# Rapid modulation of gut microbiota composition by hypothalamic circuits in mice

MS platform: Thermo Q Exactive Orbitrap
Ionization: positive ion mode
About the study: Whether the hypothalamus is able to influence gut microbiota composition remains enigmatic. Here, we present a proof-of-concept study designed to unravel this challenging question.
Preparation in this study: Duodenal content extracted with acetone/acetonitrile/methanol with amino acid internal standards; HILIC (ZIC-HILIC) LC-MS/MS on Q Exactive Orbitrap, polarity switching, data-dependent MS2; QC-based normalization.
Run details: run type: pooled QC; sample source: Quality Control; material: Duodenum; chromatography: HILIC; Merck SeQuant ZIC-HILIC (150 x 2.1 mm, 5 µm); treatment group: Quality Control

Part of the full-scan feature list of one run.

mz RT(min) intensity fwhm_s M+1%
342.1906 7.60 1.8e5 13 -
330.1908 7.60 1.2e5 16 -
168.0653 7.60 1.1e5 16 -
179.0637 7.60 1.0e5 62 -
186.1237 7.60 9.2e4 13 -
318.2272 7.60 8.0e4 23 -
558.3854 7.60 5.6e4 16 -
178.1225 7.60 5.2e4 13 -
226.0117 7.60 4.2e4 33 -
183.9886 7.60 4.1e4 39 -
304.2114 7.65 1.1e6 16 17
182.0481 7.65 5.8e5 13 -
83.0402 7.65 4.1e5 36 -
142.0263 7.65 3.7e5 13 -
538.4019 7.65 2.8e5 10 -
614.3301 7.65 2.7e5 13 -
60.0809 7.65 1.6e5 59 -
110.0599 7.65 1.0e5 19 -
228.1956 7.65 7.9e4 52 -
415.2910 7.71 1.1e6 23 -
768.5526 7.71 6.7e5 13 38
88.1119 7.71 3.6e5 66 -
304.1021 7.71 2.6e5 16 -
514.3594 7.71 2.0e5 23 29
270.1332 7.71 1.3e5 32 -
232.1674 7.71 1.2e5 16 -
388.2324 7.71 1.2e5 16 -
148.0967 7.71 1.1e5 39 -
501.2657 7.71 9.2e4 36 -
62.0602 7.71 9.1e4 46 -
604.3155 7.71 6.5e4 16 -
113.0708 7.71 6.1e4 52 -
95.0564 7.71 5.5e4 23 -
92.0368 7.71 5.0e4 62 -
376.2225 7.76 7.3e5 16 23
413.2752 7.76 6.9e5 10 -
508.3392 7.76 6.2e5 13 -
67.0418 7.76 5.3e5 33 -
348.1943 7.76 3.2e5 13 -
459.3171 7.76 1.8e5 16 -
288.1915 7.76 1.6e5 19 -
103.9551 7.76 1.4e5 39 -
402.2853 7.76 1.3e5 10 -
75.0997 7.76 1.3e5 39 -
141.1022 7.76 1.2e5 29 -
115.0865 7.76 9.0e4 59 -
105.9534 7.76 7.0e4 36 -
300.2011 7.76 6.8e4 29 -
81.0253 7.76 6.5e4 85 -
143.0815 7.76 6.4e4 62 -
357.3551 7.76 5.7e4 75 -
115.0501 7.76 5.1e4 89 -
233.1492 7.82 1.4e6 10 -
84.0573 7.82 1.4e6 53 -
188.1278 7.82 1.2e6 13 -
160.0792 7.82 1.2e6 16 -
146.1175 7.82 9.4e5 16 -
160.1222 7.82 6.1e5 16 -
297.1261 7.82 6.1e5 10 -
160.1854 7.82 4.9e5 13 -
204.1228 7.82 3.8e5 16 -
102.0549 7.82 3.0e5 112 -
136.0617 7.82 3.0e5 66 -
171.1490 7.82 2.8e5 62 -
506.3237 7.82 2.5e5 19 -
222.0970 7.82 2.4e5 13 -
371.3262 7.82 2.1e5 16 -
360.1937 7.82 2.0e5 26 -
447.2617 7.82 1.6e5 19 -
131.0895 7.82 1.6e5 55 -
288.1800 7.82 1.5e5 19 -
342.2487 7.82 1.5e5 13 -
187.1077 7.82 1.4e5 16 -
459.2625 7.82 1.3e5 13 -
145.1334 7.82 1.2e5 62 -
526.3590 7.82 1.2e5 13 -
125.0709 7.82 1.2e5 32 -
152.0647 7.82 1.0e5 72 -
520.5079 7.82 9.9e4 65 -
212.1491 7.82 8.7e4 59 -
500.3435 7.82 8.6e4 33 -
109.0223 7.82 7.6e4 43 -
128.0705 7.82 7.2e4 36 -
110.5217 7.82 6.8e4 66 -
126.0661 7.82 6.1e4 72 -
97.0396 7.82 5.0e4 46 -
62.0432 7.82 4.5e4 95 -
435.2596 7.87 1.3e6 10 22
496.3753 7.87 5.1e5 10 -
101.0596 7.87 4.7e5 13 -
83.0812 7.87 4.2e5 26 -
394.1791 7.87 4.1e5 10 -
352.1650 7.87 4.0e5 13 -
70.0652 7.87 3.5e5 20 -
274.1756 7.87 2.4e5 16 -
122.0270 7.87 2.3e5 43 -
268.1034 7.87 2.1e5 13 -
485.2679 7.87 1.8e5 10 -
150.0583 7.87 1.4e5 39 -
102.1277 7.87 1.4e5 36 -
69.0448 7.87 1.2e5 36 -
67.0292 7.87 1.0e5 82 -
171.1127 7.87 1.0e5 13 -
168.1229 7.87 9.7e4 26 -
117.0658 7.87 6.5e4 62 -
112.0869 7.87 6.0e4 55 -
109.0715 7.87 5.2e4 99 -
110.0200 7.92 1.1e6 46 -
182.9850 7.92 1.1e6 46 -
401.2752 7.92 1.0e6 13 19
88.0756 7.92 9.9e5 43 -
118.0861 7.92 9.4e5 65 6
206.0445 7.92 8.8e5 10 -
116.0705 7.92 7.2e5 66 -
162.0581 7.92 6.1e5 62 -
343.2949 7.92 6.0e5 13 26
141.1134 7.92 5.9e5 39 -
128.0817 7.92 4.9e5 16 -
88.0392 7.92 4.7e5 66 -
122.0963 7.92 4.4e5 26 -
64.0159 7.92 4.3e5 30 -
449.2755 7.92 3.9e5 16 -
105.0423 7.92 3.9e5 30 -
79.9898 7.92 2.3e5 39 -
542.3539 7.92 2.2e5 13 -
546.3280 7.92 2.1e5 10 -
195.1226 7.92 2.0e5 59 -
131.1623 7.92 1.8e5 59 -
184.9854 7.92 1.4e5 62 -
185.1283 7.92 1.4e5 16 -
224.0114 7.92 1.3e5 50 -
151.0963 7.92 1.3e5 29 -
62.0602 7.92 1.2e5 17 -
344.2273 7.92 1.1e5 62 -
127.0865 7.92 1.1e5 62 -
473.2756 7.92 1.0e5 23 -
130.0611 7.92 1.0e5 32 -
111.0552 7.92 1.0e5 39 -
145.1083 7.92 9.6e4 23 -
124.0869 7.92 9.2e4 32 -
130.5332 7.92 8.2e4 23 -
139.0865 7.92 8.0e4 36 -
91.0947 7.92 7.4e4 65 -
432.2796 7.92 6.4e4 59 -
131.0926 7.92 6.1e4 56 -
109.5215 7.92 6.0e4 55 -
141.9583 7.92 4.6e4 36 -
137.0710 7.92 4.5e4 23 -
316.1749 7.98 1.2e6 10 -
79.0291 7.98 5.6e5 50 -
759.5718 7.98 4.7e5 39 42
130.1086 7.98 3.9e5 66 -
138.0912 7.98 3.7e5 10 -
350.2068 7.98 3.0e5 23 -
445.3016 7.98 2.6e5 17 -
194.1174 7.98 1.8e5 23 -
106.0524 7.98 1.1e5 39 -
180.9896 7.98 8.9e4 36 -
93.0447 7.98 7.1e4 75 -
111.0917 7.98 6.8e4 59 -
138.9953 7.98 6.3e4 73 -
80.0368 7.98 5.9e4 72 -
304.1750 8.03 1.3e6 10 -
72.0808 8.03 1.1e6 13 -
104.0705 8.03 9.5e5 13 -
512.3439 8.03 5.4e5 10 -
408.2486 8.03 1.4e5 20 -
472.3127 8.03 9.9e4 20 -
202.1800 8.09 6.8e5 10 -
792.5878 8.09 4.9e5 14 -
796.5836 8.15 9.5e5 14 -
794.6042 8.15 6.0e5 14 -
413.2753 8.15 5.8e5 14 -
346.2332 8.15 5.3e5 14 -
838.6285 8.15 3.8e5 14 54
473.2965 8.15 1.4e5 24 -
83.0670 8.15 1.2e5 17 -
768.5875 8.20 1.4e6 14 -
387.2597 8.20 8.8e5 14 -
217.1545 8.20 8.7e5 10 -
768.5522 8.20 4.6e5 17 -
796.6190 8.20 4.0e5 10 -
106.0524 8.20 5.5e4 17 -
800.6144 8.26 7.2e5 13 -
399.2594 8.26 5.9e5 20 -
92.0016 8.26 2.1e5 10 -
443.2860 8.26 1.7e5 14 -
84.0603 8.26 1.6e5 17 -
83.0651 8.26 1.3e5 10 -
184.0643 8.26 1.3e5 17 -
84.2828 8.32 1.2e6 10 -
116.1069 8.32 2.8e5 10 -
774.5939 8.32 2.3e5 13 -
184.0722 8.32 1.5e5 20 -
861.6674 8.37 1.1e6 10 -
295.1646 8.37 8.0e5 16 -
374.2276 8.37 2.6e5 26 -
307.2221 8.43 1.4e6 13 -
215.1387 8.43 1.1e6 13 -
83.0583 8.43 1.1e6 26 -
